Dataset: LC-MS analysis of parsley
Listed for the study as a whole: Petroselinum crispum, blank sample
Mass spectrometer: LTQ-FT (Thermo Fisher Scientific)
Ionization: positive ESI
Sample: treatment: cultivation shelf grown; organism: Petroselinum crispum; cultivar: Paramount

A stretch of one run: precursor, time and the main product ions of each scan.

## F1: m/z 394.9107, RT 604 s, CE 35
strong (>30%): 279.1275 280.2201 281.0546 348.2790 350.2551 351.1618 367.0384 370.7236 377.0519
medium (5-30%): 155.8372 238.7257 240.9145 265.9540 282.3152 297.9631 299.0782 318.3319 319.1786 320.1245 321.0316 330.1820 334.0025 337.1055 338.1190 338.9776 349.1651 352.8290 354.7279 362.0204 365.0868 368.3763 375.9456 378.4220 379.7448 381.1415 384.3619

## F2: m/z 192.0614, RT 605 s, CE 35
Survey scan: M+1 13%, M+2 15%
strong (>30%): 147.9384 151.0166 164.0394 179.8533
medium (5-30%): 110.0623 125.0241 136.0365 148.8733

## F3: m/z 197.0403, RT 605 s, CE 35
strong (>30%): 155.9934
medium (5-30%): 151.0921 152.8950 155.0114 169.0110
weak (<5%): 138.9585 154.0785 165.1713 179.1127 194.9354

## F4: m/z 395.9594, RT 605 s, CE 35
strong (>30%): 337.0056 350.0878 354.9513 367.7411 377.9355
medium (5-30%): 183.0188 198.8042 242.9800 266.2303 279.2791 280.0655 282.0802 283.1468 297.2758 298.9958 299.9514 319.3768 322.0065 322.7835 338.0644 339.9135 345.1674 349.3059 352.9368 359.1989 365.2888 368.7585 375.1048 379.3721 381.8378 386.8507
weak (<5%): 209.0855 216.1785 223.9558 312.0399 355.9206

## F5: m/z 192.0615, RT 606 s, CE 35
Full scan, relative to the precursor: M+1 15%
strong (>30%): 136.1370 151.1616 164.0810 165.9495 173.8101
medium (5-30%): 144.8437 145.9133 174.9477 179.8802

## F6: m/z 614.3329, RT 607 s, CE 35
strong (>30%): 567.8974 585.3980
medium (5-30%): 569.0037 584.5067 586.5467
weak (<5%): 499.8997 540.1616 583.5326

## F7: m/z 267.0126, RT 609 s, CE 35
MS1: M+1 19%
strong (>30%): 225.9056
medium (5-30%): 243.8977
weak (<5%): 243.1548

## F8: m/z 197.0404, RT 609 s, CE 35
strong (>30%): 152.9010 156.0347
medium (5-30%): 151.1278 169.0950 173.9838 179.0907 194.1999
weak (<5%): 84.9149 177.0231 182.9886 187.1033

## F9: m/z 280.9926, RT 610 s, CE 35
strong (>30%): 234.9783 236.9194 237.9470 240.0906 253.0408 262.8939
medium (5-30%): 167.1735 182.8917 192.0166 193.0436 198.1478 209.1852 217.1261 221.9236 223.0023 224.1018 225.0723 234.0715 239.0436 251.2329 255.2521 256.9974 258.1834 264.7353 271.0071 271.7506 276.0963 278.1415
weak (<5%): 135.1010 156.1707 164.1338 171.0052 172.9764 194.2374 210.1054 260.1312

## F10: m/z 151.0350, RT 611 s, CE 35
strong (>30%): 109.9064
medium (5-30%): 127.9039

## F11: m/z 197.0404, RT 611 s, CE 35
strong (>30%): 155.9108
medium (5-30%): 150.9978 152.9417 155.0405 169.0099 173.9597 179.0031
weak (<5%): 84.8896 170.1228 173.0057 177.0078

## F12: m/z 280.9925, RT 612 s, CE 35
strong (>30%): 224.0843 235.1561 236.9985 262.8613
medium (5-30%): 155.0840 183.0274 192.9840 240.0647 251.1768 253.1628 254.7160 257.7346 265.0646 268.7002 271.0015
weak (<5%): 111.0654 196.0302 197.1153 202.9497 207.0950 209.1246 217.2741 221.0287 222.8890 233.1462 241.9868 244.1837 256.8137 259.0715 266.3030 273.1379 276.1813

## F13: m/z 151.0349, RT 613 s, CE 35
strong (>30%): 109.9254
medium (5-30%): 127.8748

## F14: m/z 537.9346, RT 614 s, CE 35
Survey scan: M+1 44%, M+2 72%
strong (>30%): 491.0280 492.0274 509.9363
medium (5-30%): 423.9600 493.0627 509.1423 511.0761
weak (<5%): 422.9866 425.0779 441.8920

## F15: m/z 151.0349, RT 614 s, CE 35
strong (>30%): 109.9272
medium (5-30%): 127.9316

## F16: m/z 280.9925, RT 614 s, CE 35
strong (>30%): 237.0179 239.8982 263.0764
medium (5-30%): 223.9868 235.1432 251.1778 253.1287 257.7409 260.3194 265.1789 266.7913 271.7472 272.7670
weak (<5%): 135.0415 166.9827 183.1061 194.8731 199.1551 208.2263 211.1625 225.1630 227.1046 240.9564 244.2289 252.1937 253.9445 254.8680 256.8733 268.7701 270.8055

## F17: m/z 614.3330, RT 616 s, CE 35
strong (>30%): 567.9382 585.4126
medium (5-30%): 568.9987 584.1876 584.8004 586.5476
weak (<5%): 595.8010

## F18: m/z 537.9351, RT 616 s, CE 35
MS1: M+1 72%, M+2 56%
strong (>30%): 491.9863 510.0044
medium (5-30%): 491.0446 493.0738 508.9515
weak (<5%): 423.0440 424.1475 425.1104 464.0416 516.6216 519.8724 526.0335

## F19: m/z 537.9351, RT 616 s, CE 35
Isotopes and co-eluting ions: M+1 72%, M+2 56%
strong (>30%): 494.0253 511.9097
medium (5-30%): 425.2019 426.1435 427.0773 442.2557 443.9033 492.9654 494.9218 510.9789
weak (<5%): 466.7767 510.1544 512.7103 521.3240 522.1463 526.2933 529.8159

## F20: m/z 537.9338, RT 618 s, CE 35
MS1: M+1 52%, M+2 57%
strong (>30%): 492.0367 509.8563
medium (5-30%): 493.0009
weak (<5%): 422.8794 424.6846 425.3653 436.2371 440.2577 441.1630 441.9551 442.7529 464.0676 465.1155 482.9481 494.4087 496.9442 511.2339 520.0892 521.1946

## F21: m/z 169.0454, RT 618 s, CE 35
strong (>30%): 127.9658
medium (5-30%): 145.8093

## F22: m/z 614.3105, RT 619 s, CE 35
strong (>30%): 567.9771 585.4677
medium (5-30%): 500.1202 566.8363 568.9953 584.7410 586.5953
weak (<5%): 501.1517 517.5649 558.0238 583.8599

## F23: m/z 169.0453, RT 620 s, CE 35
strong (>30%): 127.9196
medium (5-30%): 145.9685

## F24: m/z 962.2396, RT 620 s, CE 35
strong (>30%): 638.9667 906.4639 915.5436 929.5060 934.7989
medium (5-30%): 893.5464

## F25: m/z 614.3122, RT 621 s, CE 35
strong (>30%): 568.0078 584.8724
medium (5-30%): 384.8146 387.3156 422.6591 500.2032 501.0651 569.0380 585.8339 595.8948 599.3685 599.9757 604.7888
weak (<5%): 388.0264 458.8349 476.3054 482.1602 497.9182 499.3326 527.1021 529.9814 540.0117 554.8618 573.1245 586.4598

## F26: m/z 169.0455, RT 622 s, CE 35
strong (>30%): 127.9276
medium (5-30%): 145.9480

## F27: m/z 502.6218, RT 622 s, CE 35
strong (>30%): 387.8999 456.0498 456.9577 473.7012 490.6628
medium (5-30%): 268.1357 329.9839 338.0908 371.3116 386.2444 389.1361 397.9944 399.0706 427.2801 429.3333 429.9713 439.2407 442.9682 454.2800 462.1761 465.8048 472.4580 478.4418 479.6670 483.9942 485.5070 488.5937 492.5029 493.5602
weak (<5%): 232.0727 397.1508 446.6868

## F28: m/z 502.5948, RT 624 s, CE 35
strong (>30%): 389.2256 456.0547 457.1224 469.7160 472.6524 480.0834 485.0870
medium (5-30%): 283.0466 285.1336 385.8170 386.8862 387.9430 397.8795 400.1681 401.1442 416.8729 429.3614 459.5416 460.2727 461.5366 473.4688 478.7654 482.0874 484.0440 486.5937 488.4101 493.7141 494.7934
weak (<5%): 347.0303 372.2716 380.9389 415.1219 415.9060 438.7897 442.9726 490.0654

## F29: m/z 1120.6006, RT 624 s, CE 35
strong (>30%): 990.3431 1039.0424 1092.6296 1099.0222 1103.0123 1118.6511
medium (5-30%): 878.1289 1024.4521

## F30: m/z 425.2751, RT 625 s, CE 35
strong (>30%): 383.9826
medium (5-30%): 271.0612 379.1193 401.1542 401.7785 407.3938 416.2092
weak (<5%): 299.1952 307.3802 311.2744 332.9671 338.4124 347.3104 379.7694 389.3468 396.9676 399.1688 400.1115 403.1972 405.0577 411.0737 412.9618 417.7680

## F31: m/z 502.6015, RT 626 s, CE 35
strong (>30%): 455.9197 480.0399 485.3924 487.0376 493.1689
medium (5-30%): 349.2419 387.3150 388.3293 388.9772 400.9449 416.1529 417.6512 434.0020 438.2130 439.2633 443.1024 444.3472 445.3611 457.1185 458.0522 460.3091 461.1709 462.3253 473.8291 482.6925 484.1742 494.1124
weak (<5%): 289.2233 383.2217 399.2184 440.8582 466.5060 471.2800 499.7346

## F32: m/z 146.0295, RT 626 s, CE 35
strong (>30%): 128.0293
medium (5-30%): 71.9961 83.9605 104.9376 117.9808 122.9996 125.0145 129.0554 130.9816
weak (<5%): 57.9831 104.1148 111.9141 126.0047

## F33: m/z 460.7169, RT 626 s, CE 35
strong (>30%): 347.1306 414.0886 415.0388 419.1759 433.1910 437.3430 445.8669 451.3837 452.3464
medium (5-30%): 162.0881 193.0887 235.0466 236.0732 237.1337 346.3250 348.1047 348.9283 354.2070 359.2522 362.4366 387.1387 387.9665 398.9251 400.2459 413.2540 415.7194 416.7899 420.0821 424.3127 430.3698 431.8299 438.1233 439.0981 442.4726 443.2743 446.8529

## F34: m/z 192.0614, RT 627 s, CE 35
strong (>30%): 149.9940 150.9066
medium (5-30%): 136.0642 147.1935 156.1896 164.0438 173.9231 176.8759 180.1040
weak (<5%): 83.8945 119.0598 145.9450 148.1948 156.8042

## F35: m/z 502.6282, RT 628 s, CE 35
strong (>30%): 388.8355 393.1299 447.2781 456.1515 457.2473 478.5412 479.3983 480.1087 484.4217 487.3761 489.5529 493.6756 494.7415
medium (5-30%): 308.9084 343.1796 347.3672 357.3148 358.1077 374.3539 420.8358 429.2256 462.1327 465.1156 471.3025 485.2057 487.9878 495.7071 500.0186
weak (<5%): 376.1179 386.8859 457.9814

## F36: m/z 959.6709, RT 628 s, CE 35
strong (>30%): 651.0295 929.4620 930.8287 943.9691 953.3890
medium (5-30%): 618.5629 745.3853 914.0441 951.4522

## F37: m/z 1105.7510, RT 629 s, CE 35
strong (>30%): 999.2627 1094.0067 1099.9576

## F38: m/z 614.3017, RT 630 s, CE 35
strong (>30%): 363.4436 467.8724 521.1407 556.5466 562.2401 565.6821 568.3618 582.1743 595.7164 599.4987 601.1677 602.4133 611.5139
medium (5-30%): 265.1990 306.3290 309.3576 468.4769 484.2482 498.1743 499.3388 500.0578 516.1828 533.1833 537.4485 555.1322 559.5736 580.5073 587.3727 604.5630 605.7418

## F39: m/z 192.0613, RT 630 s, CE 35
strong (>30%): 150.9942
medium (5-30%): 119.1327 120.0494 136.1350 145.9733 147.8643 156.0764 164.0224 168.8479 170.8821 174.0731 176.7899
weak (<5%): 83.8815 131.0182 175.1274 192.0589

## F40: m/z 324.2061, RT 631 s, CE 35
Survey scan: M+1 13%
strong (>30%): 268.1492 269.1964
medium (5-30%): 284.0930
weak (<5%): 212.1653 213.2127 307.0196 308.1906
